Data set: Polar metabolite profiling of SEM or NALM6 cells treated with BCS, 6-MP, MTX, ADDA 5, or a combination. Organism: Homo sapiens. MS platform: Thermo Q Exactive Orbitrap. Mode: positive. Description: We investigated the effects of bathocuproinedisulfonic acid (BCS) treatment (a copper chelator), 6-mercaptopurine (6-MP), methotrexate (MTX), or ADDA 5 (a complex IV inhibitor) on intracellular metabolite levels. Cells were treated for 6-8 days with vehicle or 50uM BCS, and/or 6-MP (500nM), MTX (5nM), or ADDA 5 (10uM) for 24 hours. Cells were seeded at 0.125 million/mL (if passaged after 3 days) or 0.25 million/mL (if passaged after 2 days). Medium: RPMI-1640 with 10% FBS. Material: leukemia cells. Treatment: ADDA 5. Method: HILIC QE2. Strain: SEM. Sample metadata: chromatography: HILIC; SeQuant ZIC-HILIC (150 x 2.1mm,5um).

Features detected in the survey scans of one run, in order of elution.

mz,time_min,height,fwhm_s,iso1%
134.071,2.17,6.5e5,31,-
168.113,2.17,6.3e5,12,-
135.066,2.17,5.8e5,31,-
114.102,2.17,5.4e5,6,-
136.051,2.17,5.4e5,18,-
236.114,2.17,4.7e5,18,-
127.050,2.17,4.4e5,19,-
144.113,2.17,4.3e5,16,-
127.106,2.17,3.6e5,34,-
182.104,2.17,3.3e5,13,-
233.114,2.17,3.3e5,16,-
177.077,2.17,3.0e5,25,-
312.101,2.17,2.9e5,27,-
132.077,2.17,2.5e5,9,-
86.073,2.17,2.5e5,10,-
157.072,2.17,2.5e5,13,-
523.359,2.17,2.1e5,10,-
70.065,2.17,1.8e5,19,-
157.097,2.17,1.7e5,9,-
76.039,2.19,1.6e6,7,-
180.175,2.19,1.6e6,9,-
113.071,2.19,1.5e6,21,-
156.077,2.19,1.4e6,19,-
128.082,2.19,1.4e6,18,-
165.077,2.19,1.3e6,31,-
115.087,2.19,1.3e6,18,-
117.066,2.19,1.2e6,18,-
114.066,2.19,1.1e6,18,-
73.076,2.19,1.1e6,6,-
100.087,2.19,1.0e6,15,-
158.092,2.19,9.7e5,12,-
169.108,2.19,9.6e5,19,-
170.092,2.19,9.4e5,12,-
141.077,2.19,8.7e5,18,-
403.124,2.19,8.2e5,15,21
84.056,2.19,8.0e5,19,-
116.082,2.19,7.7e5,10,-
131.081,2.19,7.6e5,6,-
370.298,2.19,7.5e5,18,-
144.077,2.19,7.0e5,13,-
